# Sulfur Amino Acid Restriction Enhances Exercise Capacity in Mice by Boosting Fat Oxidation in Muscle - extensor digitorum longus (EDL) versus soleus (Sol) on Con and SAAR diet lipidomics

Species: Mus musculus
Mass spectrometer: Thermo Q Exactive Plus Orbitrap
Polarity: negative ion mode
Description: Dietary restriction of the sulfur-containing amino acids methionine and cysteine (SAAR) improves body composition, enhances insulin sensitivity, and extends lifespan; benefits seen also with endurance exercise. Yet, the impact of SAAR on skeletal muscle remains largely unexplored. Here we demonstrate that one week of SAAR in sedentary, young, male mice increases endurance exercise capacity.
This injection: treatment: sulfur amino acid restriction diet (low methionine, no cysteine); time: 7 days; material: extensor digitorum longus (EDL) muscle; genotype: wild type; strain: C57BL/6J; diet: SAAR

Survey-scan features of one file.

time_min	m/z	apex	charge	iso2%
8.04	343.170	6.2e5	1	-
8.04	341.213	5.9e5	1	-
8.04	281.132	4.9e5	1	33
8.04	399.216	2.8e5	-	-
8.04	353.216	1.5e5	-	-
8.04	615.298	1.3e5	-	-
8.04	478.054	1.1e5	-	-
8.04	480.052	1.1e5	-	-
8.04	694.395	8.4e4	-	-
8.06	519.348	1.7e5	-	-
8.06	363.254	1.5e5	-	-
8.06	255.139	1.4e5	-	-
8.06	357.149	1.1e5	-	-
8.06	359.223	1.1e5	-	-
8.06	519.295	1.0e5	-	-
8.06	710.389	9.6e4	-	-
8.09	327.161	3.3e5	-	-
8.09	424.343	1.5e5	-	-
8.09	594.342	1.2e5	-	-
8.09	566.367	1.2e5	-	-
8.09	507.369	9.7e4	-	-
8.09	974.526	9.2e4	-	-
8.09	440.374	9.2e4	-	-
8.09	343.285	9.1e4	-	-
8.09	461.305	8.9e4	-	-
8.11	381.301	5.6e5	-	-
8.11	992.536	3.3e5	1	-
8.11	523.368	3.2e5	-	-
8.11	525.380	3.1e5	1	-
8.11	689.429	2.0e5	1	-
8.11	327.291	1.3e5	-	-
8.14	638.369	2.3e5	1	-
8.14	306.216	1.9e5	-	-
8.14	488.323	1.5e5	-	-
8.14	465.358	1.4e5	-	-
8.14	743.381	1.3e5	-	-
8.14	343.266	1.1e5	-	-
8.14	597.438	1.0e5	-	-
8.14	994.548	1.0e5	-	-
8.14	433.067	9.4e4	-	-
8.14	670.394	9.3e4	-	-
8.14	375.254	8.3e4	-	-
8.14	479.375	8.3e4	-	-
8.14	468.089	8.2e4	-	-
8.16	552.273	3.8e5	-	-
8.16	377.270	2.0e5	-	-
8.16	509.385	1.7e5	-	-
8.16	976.540	1.5e5	-	-
8.16	352.229	9.4e4	-	-
8.16	528.274	8.7e4	-	-
8.16	528.354	8.2e4	-	-
8.18	739.384	3.4e5	1	36
8.18	457.366	1.8e5	-	-
8.18	766.403	1.8e5	1	-
8.18	557.321	1.7e5	-	-
8.18	718.353	1.6e5	-	-
8.18	532.298	1.6e5	-	-
8.18	612.306	1.0e5	-	-
8.21	508.261	6.2e5	1	-
8.21	530.302	5.2e5	-	-
8.21	540.331	1.8e5	1	-
8.21	269.249	9.8e4	-	-
8.23	489.278	5.2e5	1	-
8.23	236.988	4.5e5	1	64
8.23	721.373	3.8e5	1	21
8.23	439.343	3.2e5	1	-
8.23	748.392	2.7e5	1	-
8.23	752.488	1.7e5	-	-
8.23	358.239	1.6e5	-	-
8.23	396.320	1.6e5	-	-
8.23	553.934	1.3e5	-	-
8.23	231.139	9.3e4	-	-
8.23	569.443	8.9e4	-	-
8.23	731.401	8.7e4	-	-
8.23	389.270	8.5e4	-	-
8.25	339.158	6.9e5	1	-
8.25	355.286	4.0e5	1	-
8.25	494.030	1.3e5	-	-
8.25	387.255	8.4e4	-	-
8.28	355.228	2.1e5	1	-
8.28	591.294	1.5e5	-	-
8.28	492.034	1.4e5	-	-
8.28	343.192	1.4e5	-	-
8.28	413.195	1.4e5	-	-
8.28	711.374	1.3e5	-	-
8.28	565.411	9.8e4	-	-
8.28	536.300	9.1e4	-	-
8.30	393.301	1.6e5	-	-
8.30	890.468	1.1e5	-	-
8.30	346.145	8.8e4	-	-
8.32	211.170	5.9e5	1	-
8.32	395.317	5.7e5	-	-
8.32	331.228	2.8e5	1	-
8.32	664.384	1.4e5	-	-
8.35	407.317	3.8e5	1	-
8.35	541.411	1.9e5	-	-
8.35	339.054	1.5e5	-	-
8.35	583.422	1.4e5	-	-
8.35	569.223	1.2e5	-	-
8.35	611.454	8.1e4	-	-
